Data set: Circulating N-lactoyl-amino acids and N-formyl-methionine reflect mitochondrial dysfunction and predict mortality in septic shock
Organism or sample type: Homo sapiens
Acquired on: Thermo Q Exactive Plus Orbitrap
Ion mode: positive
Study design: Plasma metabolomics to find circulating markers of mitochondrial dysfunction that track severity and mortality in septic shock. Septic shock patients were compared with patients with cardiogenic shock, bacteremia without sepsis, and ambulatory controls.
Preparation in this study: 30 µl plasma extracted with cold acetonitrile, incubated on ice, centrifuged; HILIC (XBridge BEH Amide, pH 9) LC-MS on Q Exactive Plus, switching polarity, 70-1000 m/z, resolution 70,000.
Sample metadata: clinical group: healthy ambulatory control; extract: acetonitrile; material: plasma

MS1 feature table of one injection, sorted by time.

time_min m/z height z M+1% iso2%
1.40 95.060 1.2e6 - - -
1.40 113.071 4.7e5 - - -
1.43 90.091 1.1e6 - - -
1.43 97.076 1.0e6 - - -
1.43 116.107 8.5e5 - - -
1.43 114.066 3.2e5 - - -
1.43 86.096 3.2e5 - - -
1.44 146.980 1.1e6 - - -
1.44 96.044 4.3e5 - - -
1.44 640.551 3.7e5 - - -
1.46 281.248 9.4e5 - - -
1.46 581.239 8.9e5 1 44 -
1.46 299.258 6.0e5 - - -
1.46 283.108 5.2e5 - - -
1.46 349.120 4.7e5 - - -
1.46 146.060 4.2e5 - - -
1.46 577.482 3.8e5 - - -
1.46 864.620 3.3e5 - - -
1.46 142.123 2.9e5 - - -
1.46 297.242 2.8e5 - - -
1.46 130.086 2.2e5 - - -
1.46 118.065 1.2e5 - - -
1.48 816.590 1.4e6 1 50 -
1.48 268.061 9.1e5 - - -
1.48 92.732 6.5e5 - - -
1.48 828.551 6.2e5 1 47 -
1.48 125.000 5.2e5 - - -
1.48 860.617 4.9e5 - - -
1.48 92.508 3.5e5 - - -
1.48 846.638 3.4e5 - - -
1.48 848.653 3.2e5 1 57 -
1.48 325.249 3.0e5 - - -
1.48 858.598 2.9e5 - - -
1.48 88.175 1.5e5 - - -
1.48 166.144 1.4e5 - - -
1.50 89.952 1.2e6 - - -
1.50 774.543 5.0e5 - - -
1.50 98.984 4.7e5 - - -
1.50 840.622 4.5e5 1 41 -
1.50 85.173 4.3e5 - - -
1.50 88.288 4.2e5 - - -
1.50 90.063 4.0e5 - - -
1.50 92.843 3.4e5 - - -
1.50 90.288 2.9e5 - - -
1.50 778.573 2.4e5 1 54 -
1.50 850.668 2.3e5 - - -
1.50 201.639 2.0e5 - - -
1.50 85.285 1.7e5 - - -
1.50 131.107 1.7e5 - - -
1.50 874.666 1.7e5 - - -
1.50 744.303 1.4e5 - - -
1.52 778.538 1.2e6 1 52 -
1.52 792.553 1.1e6 1 53 -
1.52 748.527 9.3e5 1 43 -
1.52 750.544 8.3e5 1 62 -
1.52 84.619 7.8e5 - - -
1.52 195.639 4.8e5 - - -
1.52 790.539 4.6e5 - - -
1.52 776.559 4.6e5 1 41 -
1.52 88.507 2.4e5 - - -
1.52 195.890 1.9e5 - - -
1.52 877.686 1.7e5 1 79 -
1.52 87.621 1.7e5 - - -
1.52 71.072 1.3e5 - - -
1.54 361.201 1.3e6 1 28 -
1.54 87.286 1.2e6 - - -
1.54 770.566 9.2e5 1 49 -
1.54 87.510 9.0e5 - - -
1.54 766.537 8.9e5 1 45 -
1.54 783.632 8.2e5 - - -
1.54 724.527 8.0e5 1 43 26
1.54 84.060 5.6e5 - - -
1.54 343.190 3.6e5 - - -
1.54 752.523 2.4e5 - - -
1.54 722.512 2.2e5 - - -
1.56 84.394 1.2e6 - - -
1.56 746.605 8.9e5 1 73 -
1.56 135.102 5.9e5 - - -
1.56 740.524 5.4e5 - - -
1.56 752.559 5.3e5 1 62 -
1.56 137.071 4.3e5 - - -
1.56 718.573 4.3e5 1 57 -
1.56 189.639 4.1e5 2 35 -
1.56 211.144 4.0e5 - - -
1.56 111.117 2.9e5 - - -
1.56 610.431 2.5e5 - - -
1.56 86.725 2.1e5 - - -
1.56 90.289 1.6e5 - - -
1.58 706.538 1.1e6 1 30 -
1.58 130.065 6.2e5 - - -
1.58 716.523 5.0e5 - - -
1.58 741.526 4.2e5 - - -
1.58 84.731 4.1e5 - - -
1.58 742.538 3.9e5 - - -
1.58 817.625 3.2e5 - - -
1.58 81.393 3.0e5 - - -
1.58 720.551 2.4e5 - - -
1.58 798.631 2.2e5 - - -
1.58 87.622 1.9e5 - - -
1.58 189.890 1.9e5 - - -
1.60 125.000 1.1e6 - - -
1.60 191.121 1.0e6 - - -
1.60 329.232 9.1e5 - - -
1.60 774.563 8.5e5 1 59 -
1.60 197.128 7.7e5 - - -
1.60 798.563 5.4e5 - - -
1.60 256.300 4.9e5 - - -
1.60 800.578 2.6e5 - - -
1.60 143.107 2.3e5 - - -
1.60 167.107 2.1e5 - - -
1.60 203.082 2.0e5 - - -
1.60 211.083 1.7e5 - - -
1.60 842.634 1.5e5 - - -
1.60 166.026 1.2e5 - - -
1.62 199.108 9.1e5 - - -
1.62 80.049 8.1e5 - - -
1.62 506.360 8.0e5 - - -
1.62 809.648 7.7e5 - - -
1.62 904.590 7.4e5 1 56 -
1.62 384.311 7.0e5 - - -
1.62 98.060 5.9e5 - - -
1.62 717.590 5.5e5 - - -
1.62 799.667 5.0e5 - - -
1.62 78.285 4.6e5 - - -
1.62 552.403 4.1e5 - - -
1.62 184.068 4.1e5 - - -
1.62 592.469 3.9e5 - - -
1.62 494.361 3.8e5 - - -
1.62 423.330 3.6e5 - - -
1.62 717.557 2.1e5 - - -
1.62 408.311 1.7e5 - - -
1.64 550.387 1.3e6 - - -
1.64 816.622 5.7e5 - - -
1.64 572.371 4.5e5 - - -
1.64 466.329 3.6e5 - - -
1.64 538.387 3.6e5 - - -
1.64 158.118 2.8e5 - - -
1.66 583.255 1.3e6 1 43 -
1.66 548.372 1.0e6 1 27 -
1.66 299.139 1.0e6 1 20 -
1.66 536.371 4.5e5 - - -
1.66 582.423 4.1e5 - - -
1.66 500.321 3.6e5 - - -
1.66 490.353 2.6e5 - - -
1.66 300.217 1.0e5 - - -
1.68 271.242 6.8e5 - - -
1.68 580.409 6.4e5 1 35 -
1.68 566.322 6.0e5 - - -
1.68 602.393 3.8e5 - - -
1.68 390.263 2.7e5 - - -
1.68 130.587 2.4e5 - - -
1.68 300.134 2.0e5 - - -
1.68 465.285 1.8e5 - - -
1.68 466.354 1.2e5 - - -
1.70 508.340 1.4e6 1 20 -
1.70 104.107 9.3e5 - - -
1.70 497.373 6.6e5 - - -
1.70 438.298 6.3e5 - - -
1.70 302.215 5.8e5 - - -
1.70 442.353 5.3e5 - - -
1.70 528.310 4.8e5 - - -
1.70 86.096 4.3e5 - - -
1.70 529.312 2.8e5 - - -
1.70 504.343 2.6e5 - - -
1.70 130.083 2.2e5 - - -
1.70 140.011 2.1e5 - - -
1.70 438.321 1.8e5 - - -
1.70 495.977 1.6e5 - - -
1.70 166.062 1.3e5 - - -
1.70 354.264 1.1e5 - - -
1.70 304.230 1.0e5 - - -
1.72 578.392 6.3e5 1 31 -
1.72 124.083 5.7e5 - - -
1.72 478.328 5.3e5 1 40 -
1.72 416.316 3.0e5 - - -
1.72 504.308 2.8e5 - - -
1.72 440.338 2.7e5 - - -
1.72 364.248 2.2e5 - - -
1.72 104.105 1.4e5 - - -
1.72 975.639 1.4e5 - - -
1.72 124.334 1.3e5 - - -
1.72 524.277 1.1e5 - - -
1.72 228.232 9.2e4 - - -
1.74 500.277 5.5e5 - - -
1.74 416.337 3.8e5 1 25 -
1.74 492.308 1.9e5 - - -
1.74 780.456 1.6e5 - - -
1.76 340.248 1.1e6 - - -
1.76 330.264 5.2e5 - - -
1.76 157.076 1.2e5 - - -
1.76 301.285 1.2e5 - - -
1.76 472.343 8.7e4 - - -
1.78 80.049 7.4e5 1 9 -
1.78 414.321 5.6e5 1 29 -
1.78 476.276 2.7e5 - - -
1.78 166.050 2.4e5 - - -
1.78 818.637 2.0e5 - - -
1.78 242.113 1.7e5 - - -
1.78 128.107 1.3e5 - - -
1.78 156.102 1.1e5 - - -
1.78 283.108 9.6e4 - - -
1.78 148.039 9.2e4 - - -
1.79 175.087 6.5e5 1 13 -
1.79 100.072 4.8e5 - - -
1.79 195.113 4.6e5 - - -
1.79 126.091 3.8e5 - - -
1.79 145.076 2.0e5 - - -
1.79 787.662 1.2e5 - - -
1.79 175.034 1.1e5 - - -
1.79 800.671 1.1e5 - - -
1.79 706.586 1.0e5 - - -
1.79 256.263 9.0e4 - - -
1.79 901.804 7.4e4 - - -
1.79 872.769 7.3e4 - - -
1.79 286.127 4.8e4 - - -
1.81 218.092 6.2e5 1 11 -
1.81 425.345 5.9e5 - - -
1.81 132.102 5.1e5 - - -
1.81 363.216 4.7e5 1 21 -
1.81 72.081 4.3e5 - - -
1.81 422.327 3.2e5 1 29 -
1.81 345.206 2.1e5 - - -
1.81 690.562 2.0e5 - - -
1.81 118.123 1.9e5 - - -
1.81 192.105 1.5e5 - - -
1.81 627.534 1.4e5 - - -
1.81 111.055 1.4e5 - - -
1.81 452.277 1.4e5 - - -
1.81 540.365 1.3e5 - - -
1.81 158.060 1.2e5 - - -
1.81 97.040 1.1e5 - - -
1.81 154.086 1.0e5 - - -
1.81 905.594 9.4e4 - - -
1.81 875.788 9.3e4 - - -
1.81 191.081 9.2e4 - - -
1.81 715.574 8.0e4 - - -
1.81 414.358 6.1e4 - - -
1.81 304.263 5.5e4 - - -
1.81 151.087 5.2e4 - - -
1.83 144.102 1.3e6 1 9 -
1.83 412.305 4.0e5 - - -
1.83 141.102 3.1e5 - - -
1.83 146.060 3.0e5 - - -
1.83 169.097 1.9e5 - - -
1.83 386.326 1.5e5 - - -
1.83 405.367 1.4e5 - - -
1.83 674.531 1.3e5 - - -
1.83 187.144 1.2e5 - - -
1.83 677.550 1.2e5 - - -
1.83 384.311 1.2e5 - - -
1.83 209.117 1.2e5 - - -
1.83 188.092 8.7e4 - - -
1.83 224.128 7.4e4 - - -
1.83 82.065 7.3e4 - - -
1.83 878.698 6.8e4 - - -
1.83 109.101 6.2e4 - - -
1.83 102.055 6.2e4 - - -
1.83 356.262 5.4e4 - - -
1.83 112.076 5.4e4 - - -
1.85 199.144 1.3e6 1 10 -
1.85 372.311 8.1e5 - - -
1.85 396.311 6.1e5 - - -
1.85 584.258 3.0e5 - - -
1.85 330.246 1.9e5 - - -
1.85 725.557 1.1e5 - - -
1.85 122.058 1.1e5 - - -
1.85 241.143 1.0e5 - - -
1.85 141.066 8.9e4 - - -
1.85 868.653 6.8e4 - - -
1.85 132.044 5.0e4 - - -
1.87 213.098 8.5e5 - - -
1.87 394.295 6.4e5 1 26 -
1.87 86.060 2.5e5 - - -
1.87 100.042 2.4e5 - - -
1.87 100.064 1.8e5 - - -
1.87 173.071 1.5e5 - - -
1.87 100.086 1.5e5 - - -
1.87 100.082 1.5e5 - - -
1.87 95.085 9.8e4 - - -
1.87 902.814 8.7e4 1 73 -
1.87 258.156 7.2e4 - - -
1.87 744.303 6.5e4 - - -
1.89 392.279 7.0e5 1 22 -
1.89 359.298 4.1e5 1 17 -
1.89 271.242 2.9e5 - - -
1.89 115.050 1.8e5 - - -
1.89 190.090 1.6e5 - - -
1.89 223.133 1.5e5 - - -
1.89 874.785 1.5e5 - - -
1.89 185.103 1.2e5 - - -
1.89 520.372 1.1e5 - - -
1.89 85.040 9.0e4 - - -
1.89 314.147 7.2e4 - - -
1.89 138.091 7.0e4 - - -
1.89 592.469 5.6e4 - - -
1.89 228.232 5.2e4 - - -
1.91 481.348 3.0e5 - - -
1.91 571.359 2.0e5 - - -
1.91 590.322 1.6e5 1 38 -
1.91 182.069 1.0e5 - - -
1.91 328.233 9.9e4 - - -
1.91 551.390 7.2e4 - - -
1.91 343.295 6.3e4 - - -
1.91 149.071 5.1e4 - - -
1.91 534.316 5.0e4 - - -
1.93 142.086 1.4e5 - - -
1.93 119.090 1.3e5 - - -
1.93 876.798 1.2e5 1 54 -
1.93 222.099 1.0e5 - - -
1.93 478.312 8.0e4 - - -
1.93 214.102 7.4e4 - - -
1.93 303.218 7.3e4 - - -
1.93 188.128 6.9e4 - - -
1.93 304.230 5.3e4 - - -
1.93 227.175 4.8e4 - - -
1.93 162.076 4.6e4 - - -
1.95 126.091 8.5e5 - - -
1.95 72.081 3.9e5 - - -
1.95 371.227 1.7e5 - - -
1.95 416.285 8.7e4 - - -
1.95 129.139 7.3e4 - - -
1.95 460.311 6.4e4 - - -
1.95 365.157 5.9e4 - - -
1.95 305.157 4.8e4 - - -
1.95 329.005 4.6e4 - - -
1.97 195.123 3.8e5 - - -
1.97 86.096 2.5e5 - - -
1.97 244.191 1.2e5 - - -
1.97 76.076 7.0e4 - - -
1.97 393.209 6.9e4 - - -
1.97 137.063 6.3e4 - - -
1.99 300.202 1.1e6 1 15 -
1.99 566.321 6.9e5 1 30 -
1.99 199.001 5.7e5 - - -
1.99 239.149 4.8e5 - - -
1.99 283.175 4.7e5 1 15 -
1.99 327.201 4.1e5 1 21 -
1.99 582.424 3.0e5 1 35 -
1.99 560.311 2.4e5 - - -
1.99 256.175 1.9e5 - - -
1.99 133.101 1.8e5 - - -
1.99 165.066 1.6e5 - - -
1.99 562.327 1.5e5 - - -
1.99 372.259 1.4e5 - - -
1.99 582.295 1.4e5 - - -
1.99 124.059 1.3e5 - - -
1.99 226.180 1.2e5 - - -
1.99 559.299 8.0e4 - - -
1.99 161.018 6.9e4 - - -
1.99 116.107 6.5e4 - - -
1.99 626.392 6.5e4 - - -
1.99 145.065 5.8e4 - - -
1.99 89.060 5.7e4 - - -
1.99 208.133 5.5e4 - - -
2.01 580.409 4.2e5 - - -
2.01 602.393 2.7e5 1 42 -
2.01 151.096 1.7e5 - - -
2.01 522.314 1.0e5 - - -
2.01 169.035 9.1e4 - - -
2.01 105.037 6.0e4 - - -
2.01 140.068 4.5e4 - - -
2.03 186.126 1.7e5 - - -
2.03 349.183 8.0e4 - - -
2.03 409.183 7.2e4 - - -
2.03 206.139 6.6e4 - - -
2.03 556.399 5.7e4 - - -
2.03 354.264 5.5e4 - - -
2.05 476.306 1.4e6 - - -
2.05 74.096 1.2e6 - - -
2.05 125.107 5.6e5 - - -
2.05 243.182 5.4e5 - - -
2.05 207.110 4.5e5 - - -
2.05 200.997 2.3e5 - - -
2.05 223.084 1.1e5 - - -
2.05 608.385 1.0e5 - - -
2.05 346.233 1.0e5 - - -
2.05 298.097 9.8e4 - - -
2.05 453.209 5.8e4 - - -
2.05 315.134 5.3e4 - - -
2.05 159.970 5.2e4 - - -
2.07 230.186 3.9e5 - - -
2.07 143.118 3.3e5 - - -
2.07 79.021 9.2e4 - - -
2.07 258.218 7.6e4 - - -
2.07 163.133 4.9e4 - - -
2.07 97.076 4.6e4 - - -
2.09 173.128 2.7e5 - - -
2.09 564.358 2.7e5 1 27 -
2.09 904.590 1.3e5 1 51 -
2.09 208.154 1.2e5 - - -
2.09 185.137 1.2e5 - - -
2.09 572.369 9.6e4 - - -
2.09 337.142 8.7e4 - - -
2.09 174.112 8.0e4 - - -
2.09 552.402 6.6e4 - - -
2.09 220.097 6.2e4 - - -
2.09 140.011 5.9e4 - - -
2.09 585.265 5.4e4 - - -
2.09 296.135 5.3e4 - - -
2.09 277.143 5.0e4 - - -
